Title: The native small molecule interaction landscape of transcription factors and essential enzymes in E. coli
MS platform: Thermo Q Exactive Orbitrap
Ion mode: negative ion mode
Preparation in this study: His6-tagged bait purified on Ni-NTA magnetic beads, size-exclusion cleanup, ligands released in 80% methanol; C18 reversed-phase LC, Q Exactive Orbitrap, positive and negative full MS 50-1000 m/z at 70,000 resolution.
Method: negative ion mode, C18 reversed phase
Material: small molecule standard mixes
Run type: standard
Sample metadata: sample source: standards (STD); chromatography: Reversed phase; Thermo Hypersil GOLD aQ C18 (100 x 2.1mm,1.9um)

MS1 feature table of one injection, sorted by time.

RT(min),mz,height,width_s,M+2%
0.46,648.798,5.5e4,6,-
0.46,664.776,5.3e4,6,-
0.46,638.779,4.0e4,12,-
0.46,520.813,3.7e4,14,-
0.46,412.865,3.4e4,7,-
0.46,279.918,3.3e4,23,-
0.46,584.798,3.2e4,8,-
0.46,588.811,3.1e4,8,-
0.46,202.977,2.5e4,3,-
0.46,263.938,2.2e4,5,-
0.46,522.800,2.1e4,5,-
0.48,455.833,6.6e4,8,-
0.48,319.889,5.9e4,19,-
0.48,568.822,4.9e4,10,-
0.48,448.887,4.5e4,6,-
0.48,798.744,4.4e4,13,-
0.48,180.861,4.2e4,14,-
0.48,292.891,3.9e4,51,-
0.48,620.803,3.7e4,10,-
0.48,348.878,3.7e4,9,-
0.48,524.850,3.5e4,6,-
0.48,476.860,3.3e4,9,-
0.48,466.841,3.0e4,4,-
0.48,230.972,3.0e4,8,-
0.48,178.864,2.8e4,22,-
0.48,794.734,2.7e4,4,-
0.48,778.754,2.2e4,5,-
0.48,302.952,2.1e4,5,-
0.48,246.960,2.0e4,5,-
0.50,808.768,6.6e4,11,-
0.50,448.848,5.8e4,10,-
0.50,447.844,5.8e4,11,-
0.50,222.898,5.6e4,31,-
0.50,169.437,5.5e4,16,-
0.50,312.903,4.8e4,14,-
0.50,437.866,4.5e4,13,-
0.50,174.893,4.2e4,24,-
0.50,402.855,4.1e4,16,-
0.50,244.963,3.6e4,16,-
0.50,642.781,3.5e4,14,-
0.50,646.783,3.4e4,29,-
0.50,330.877,2.9e4,4,-
0.50,600.776,2.7e4,6,-
0.50,671.731,2.5e4,7,-
0.50,792.789,2.5e4,5,-
0.50,762.774,2.5e4,7,-
0.50,654.807,2.3e4,5,-
0.50,954.701,2.2e4,4,-
0.51,512.823,5.9e4,13,-
0.51,504.879,5.5e4,11,-
0.51,406.893,5.2e4,15,-
0.51,576.805,4.6e4,32,-
0.51,572.798,4.0e4,23,-
0.51,684.760,3.9e4,10,-
0.51,626.806,3.8e4,15,-
0.51,598.810,3.7e4,9,-
0.51,490.858,3.6e4,6,-
0.51,291.906,3.4e4,7,-
0.51,297.878,3.4e4,14,-
0.51,333.940,3.3e4,20,-
0.51,506.870,3.2e4,19,-
0.51,506.798,3.1e4,16,-
0.51,161.947,2.9e4,8,-
0.53,292.929,6.2e4,16,-
0.53,454.838,5.9e4,13,-
0.53,754.767,5.5e4,10,-
0.53,498.843,4.7e4,14,-
0.53,313.856,3.9e4,13,-
0.53,279.894,3.9e4,16,-
0.53,570.773,3.8e4,23,-
0.53,322.941,3.6e4,34,-
0.53,738.789,3.3e4,7,-
0.53,262.929,3.3e4,36,-
0.53,528.855,3.3e4,16,-
0.53,442.813,3.2e4,29,-
0.53,782.766,3.2e4,11,-
0.53,840.718,3.1e4,13,-
0.53,305.054,3.0e4,14,-
0.53,410.864,3.0e4,14,-
0.53,463.897,2.2e4,6,-
0.53,212.074,1.9e4,43,-
0.55,338.930,5.8e4,12,-
0.55,570.802,5.2e4,12,-
0.55,712.785,5.1e4,10,-
0.55,468.875,5.0e4,20,-
0.55,578.798,4.8e4,11,-
0.55,280.904,4.6e4,14,-
0.55,452.875,4.6e4,15,-
0.55,482.813,4.4e4,10,-
0.55,328.880,4.2e4,12,-
0.55,666.789,4.1e4,12,-
0.55,636.829,3.9e4,14,-
0.55,307.909,3.8e4,15,-
0.55,327.861,3.4e4,43,-
0.55,522.774,3.1e4,22,-
0.55,490.823,3.1e4,10,-
0.55,326.830,2.9e4,10,-
0.55,588.774,2.9e4,9,-
0.55,536.852,2.9e4,8,-
0.55,193.926,2.8e4,11,-
0.55,266.089,2.5e4,18,-
0.55,468.816,2.5e4,6,-
0.55,653.811,2.3e4,9,-
0.55,582.800,2.2e4,6,-
0.55,670.730,2.1e4,8,-
0.56,628.783,6.3e4,10,-
0.56,276.913,5.8e4,12,-
0.56,668.729,5.6e4,14,-
0.56,356.904,5.5e4,22,-
0.56,446.847,5.2e4,30,-
0.56,538.852,5.2e4,9,-
0.56,498.872,4.9e4,10,-
0.56,166.993,4.8e4,35,-
0.56,324.881,4.6e4,27,-
0.56,312.854,4.2e4,21,-
0.56,182.966,4.2e4,20,-
0.56,472.872,3.9e4,16,-
0.56,256.938,3.4e4,21,-
0.56,272.899,3.2e4,27,-
0.56,498.822,3.1e4,25,-
0.56,449.846,2.9e4,20,-
0.56,462.895,2.9e4,15,-
0.56,616.750,2.9e4,31,-
0.56,634.838,2.8e4,6,-
0.56,421.841,2.7e4,26,-
0.56,373.867,2.4e4,41,-
0.56,384.909,2.2e4,25,-
0.56,326.940,2.0e4,25,-
0.58,484.824,6.2e4,16,-
0.58,383.863,5.7e4,16,-
0.58,510.845,5.2e4,11,-
0.58,386.895,4.8e4,14,-
0.58,542.794,4.8e4,26,-
0.58,226.946,4.5e4,30,-
0.58,396.908,4.4e4,13,-
0.58,512.846,4.1e4,10,-
0.58,442.841,4.0e4,29,-
0.58,614.778,4.0e4,9,-
0.58,294.902,3.7e4,26,-
0.58,394.921,3.6e4,14,-
0.58,489.283,3.6e4,17,-
0.58,332.938,3.5e4,14,-
0.58,553.809,3.4e4,13,-
0.58,469.814,3.4e4,10,-
0.58,486.821,3.1e4,13,-
0.58,386.880,3.0e4,17,-
0.58,508.866,3.0e4,6,-
0.58,270.912,3.0e4,27,-
0.58,428.836,2.6e4,13,-
0.58,384.861,2.6e4,7,-
0.58,584.817,2.5e4,16,-
0.58,326.930,2.4e4,9,-
0.58,586.777,2.1e4,10,-
0.59,188.971,6.6e4,12,-
0.59,168.948,6.3e4,24,-
0.59,354.935,5.7e4,14,-
0.59,468.851,5.4e4,12,-
0.59,398.910,5.3e4,11,-
0.59,292.913,5.3e4,35,-
0.59,530.844,5.1e4,16,-
0.59,382.862,5.0e4,26,-
0.59,198.940,4.6e4,16,-
0.59,430.870,4.5e4,11,-
0.59,566.848,4.4e4,13,-
0.59,344.896,4.3e4,12,-
0.59,298.934,4.2e4,27,-
0.59,238.965,4.1e4,20,-
0.59,310.886,3.4e4,20,-
0.59,594.774,3.1e4,11,-
0.59,372.875,3.1e4,23,-
0.59,560.802,3.0e4,9,-
0.59,352.937,2.7e4,20,-
0.59,355.897,2.6e4,12,-
0.59,238.911,2.2e4,9,-
0.59,302.913,2.1e4,5,-
0.59,514.819,2.0e4,11,-
0.61,312.925,6.2e4,19,-
0.61,366.888,6.0e4,12,-
0.61,428.893,5.7e4,9,-
0.61,461.288,5.5e4,16,-
0.61,166.959,5.2e4,28,-
0.61,383.907,5.0e4,15,-
0.61,424.867,4.9e4,33,-
0.61,296.935,4.8e4,28,-
0.61,474.856,4.4e4,18,-
0.61,196.984,4.3e4,29,-
0.61,514.799,4.2e4,27,-
0.61,612.807,4.2e4,17,-
0.61,426.905,4.1e4,10,-
0.61,179.040,3.7e4,15,-
0.61,556.824,3.4e4,11,-
0.61,430.846,3.4e4,28,-
0.61,396.919,3.3e4,13,-
0.61,458.815,3.0e4,34,-
0.61,614.806,2.9e4,7,-
0.61,500.795,2.9e4,19,-
0.61,151.985,2.8e4,22,-
0.61,354.866,2.7e4,23,-
0.61,378.869,2.7e4,8,-
0.61,346.892,2.3e4,25,-
0.63,384.842,4.8e4,27,-
0.63,291.883,4.6e4,29,-
0.63,372.891,4.4e4,26,-
0.63,586.800,4.3e4,20,-
0.63,308.863,4.2e4,28,-
0.63,220.985,4.0e4,21,-
0.63,183.953,3.9e4,23,-
0.63,412.850,3.4e4,9,-
0.63,644.756,3.3e4,19,-
0.63,370.836,3.1e4,26,-
0.63,212.946,3.0e4,25,-
0.63,402.881,2.6e4,23,-
0.63,358.888,2.4e4,34,-
0.64,191.994,6.2e4,24,-
0.64,196.969,4.8e4,24,-
0.64,456.887,3.8e4,11,-
0.64,558.777,2.6e4,33,-
0.64,253.960,2.4e4,24,-
0.64,432.843,2.1e4,25,-
0.66,207.930,5.4e4,29,-
0.66,590.834,5.2e4,7,-
0.66,215.868,4.7e4,15,-
0.66,224.965,4.4e4,26,-
0.66,211.948,4.2e4,28,-
0.66,606.816,4.1e4,19,-
0.66,330.922,4.1e4,49,-
0.66,188.932,3.6e4,27,-
0.66,225.001,3.4e4,23,-
0.66,492.858,3.3e4,9,-
0.66,294.946,2.9e4,35,-
0.66,257.954,2.8e4,19,-
0.66,460.838,2.8e4,8,-
0.66,278.902,2.5e4,11,-
0.66,498.800,2.1e4,16,-
0.68,570.846,6.6e4,5,-
0.68,448.854,6.3e4,9,-
0.68,388.874,6.1e4,9,-
0.68,616.839,6.1e4,7,-
0.68,490.858,6.0e4,9,-
0.68,522.809,6.0e4,9,-
0.68,376.878,5.9e4,9,-
0.68,356.923,5.8e4,8,-
0.68,392.851,5.7e4,12,-
0.68,380.900,5.6e4,9,-
0.68,416.903,5.2e4,6,-
0.68,476.859,5.0e4,7,-
0.68,362.933,4.6e4,12,-
0.68,348.927,4.6e4,6,-
0.68,226.965,4.3e4,6,-
0.68,406.905,4.2e4,8,-
0.68,366.910,4.0e4,8,-
0.68,546.860,3.7e4,7,-
0.68,380.912,3.6e4,7,-
0.68,444.865,3.4e4,21,-
0.68,620.794,3.3e4,4,-
0.68,408.907,3.2e4,5,-
0.68,480.824,2.7e4,5,-
0.68,460.881,2.6e4,5,-
0.68,578.811,2.2e4,5,-
0.68,296.946,2.0e4,8,-
0.70,381.868,2.8e4,12,-
0.71,244.929,3.0e4,27,-
0.73,308.885,3.1e4,30,-
0.73,345.883,2.3e4,28,-
0.75,256.922,6.2e4,32,-
0.75,404.847,2.6e4,29,-
0.76,457.819,2.6e4,37,-
0.76,314.908,2.0e4,19,-
0.76,358.900,2.0e4,15,-
0.76,369.872,1.6e4,22,-
0.78,636.780,2.8e4,14,-
0.78,212.957,2.7e4,24,-
0.78,176.825,2.6e4,25,-
0.78,219.989,1.8e4,10,-
0.78,241.910,1.8e4,24,-
0.78,486.819,1.8e4,8,-
0.78,378.869,1.8e4,12,-
0.78,263.938,1.8e4,22,-
0.78,173.830,1.7e4,22,-
0.80,194.904,3.1e4,29,-
0.80,432.858,2.9e4,24,-
0.80,386.839,2.4e4,25,-
0.80,326.863,2.4e4,36,-
0.80,534.803,1.8e4,16,-
0.82,320.911,5.2e4,27,-
0.82,578.798,3.2e4,13,-
0.82,340.835,3.2e4,31,-
0.82,258.918,2.1e4,31,-
0.82,390.888,1.9e4,16,-
0.82,292.958,1.9e4,27,-
0.82,355.898,1.9e4,23,-
0.82,437.866,1.8e4,9,-
0.82,430.815,1.6e4,18,-
0.82,374.886,1.5e4,9,-
0.83,486.793,6.2e4,36,-
0.83,302.884,2.4e4,21,-
0.83,470.793,2.3e4,22,-
0.83,264.934,2.1e4,25,-
0.83,296.953,1.8e4,11,-
0.83,346.917,1.8e4,17,-
0.83,388.863,1.7e4,31,-
0.83,162.944,1.4e4,18,-
0.83,544.796,1.4e4,10,-
0.85,205.839,6.6e4,30,-
0.85,207.836,5.7e4,29,-
0.85,308.934,5.5e4,34,-
0.85,228.927,3.2e4,26,-
0.85,256.878,2.5e4,28,-
0.87,261.931,2.9e4,32,-
0.87,288.910,2.6e4,25,-
0.87,273.967,2.2e4,17,-
0.87,208.950,2.0e4,16,-
0.87,157.049,1.9e4,21,-
0.87,255.008,1.8e4,15,-
0.87,209.833,1.8e4,18,-
0.87,274.963,1.7e4,21,-
0.89,307.936,6.4e4,31,-
0.89,184.949,6.3e4,33,-
0.89,270.969,5.5e4,27,-
0.89,456.817,4.3e4,39,-
0.89,202.960,4.3e4,38,-
0.89,187.860,4.3e4,36,-
0.89,179.959,4.2e4,33,-
0.89,198.966,4.2e4,28,-
0.89,462.819,4.1e4,31,-
0.89,210.005,3.9e4,26,-
0.89,243.975,3.7e4,27,-
0.89,370.890,3.6e4,53,-
0.89,362.895,3.2e4,28,-
0.89,270.936,2.9e4,26,-
0.89,464.815,2.7e4,19,-
0.89,322.867,2.2e4,24,-
0.89,196.920,2.2e4,23,-
0.89,300.912,2.0e4,20,-
0.89,328.859,1.8e4,29,-
0.89,470.814,1.7e4,19,-
0.89,274.948,1.6e4,14,-
0.89,246.926,1.5e4,15,-
0.89,408.901,1.5e4,14,-
0.89,203.936,1.3e4,13,-
0.91,232.937,5.1e4,38,-
0.91,286.982,4.1e4,19,-
0.91,296.868,3.1e4,28,-
0.91,274.889,2.7e4,26,-
0.91,328.906,2.6e4,26,-
0.91,310.914,2.6e4,27,-
0.91,252.878,2.5e4,28,-
0.91,279.942,2.2e4,25,-
0.91,428.820,2.0e4,35,-
0.91,328.925,1.9e4,24,-
0.91,488.790,1.8e4,18,-
0.91,266.089,1.4e4,11,-
0.91,150.914,1.2e4,16,-
0.92,332.862,4.5e4,28,-
0.92,444.792,2.3e4,24,-
0.92,227.961,1.8e4,15,-
0.92,258.874,1.6e4,14,-
0.92,244.913,1.3e4,14,-
0.92,501.849,1.1e4,11,-
0.94,320.953,4.9e4,22,-
0.94,402.840,4.6e4,45,-
0.94,448.842,2.7e4,22,-
0.94,308.942,1.6e4,16,-
0.96,346.880,4.2e4,32,-
0.96,189.857,2.5e4,30,-
0.96,209.961,2.4e4,40,-
0.96,276.885,1.5e4,16,-
0.96,476.861,1.3e4,18,-
0.98,334.855,2.3e4,17,-
0.98,322.949,2.2e4,24,-
0.98,394.866,2.0e4,15,-
0.98,314.835,1.9e4,25,-
0.98,218.931,1.3e4,19,-
1.00,166.832,2.7e4,41,-
1.00,344.868,2.5e4,58,-
1.00,245.971,1.2e4,10,-
1.00,201.022,1.2e4,71,-
1.01,234.932,3.4e4,33,-
1.01,506.797,1.7e4,12,-
1.01,204.956,1.0e4,17,-
1.03,290.893,5.7e4,28,-
1.03,318.885,3.5e4,18,-
1.03,230.881,2.8e4,39,-
1.03,246.968,2.6e4,27,-
1.03,272.883,1.9e4,29,-
1.03,372.867,1.4e4,13,-
1.03,376.856,1.3e4,13,-
1.03,382.864,1.3e4,5,-
1.03,330.887,1.1e4,13,-
1.03,374.845,8.9e3,20,-
1.03,432.866,6.9e3,11,-
1.05,158.846,4.0e4,44,-
1.05,262.898,1.4e4,30,-
1.05,252.908,1.3e4,31,-
1.05,400.895,1.0e4,6,-
1.07,244.887,2.1e4,34,-
1.07,166.865,1.6e4,44,-
1.07,284.857,1.2e4,21,-
1.07,282.862,8.4e3,30,-
1.07,474.825,7.9e3,12,-
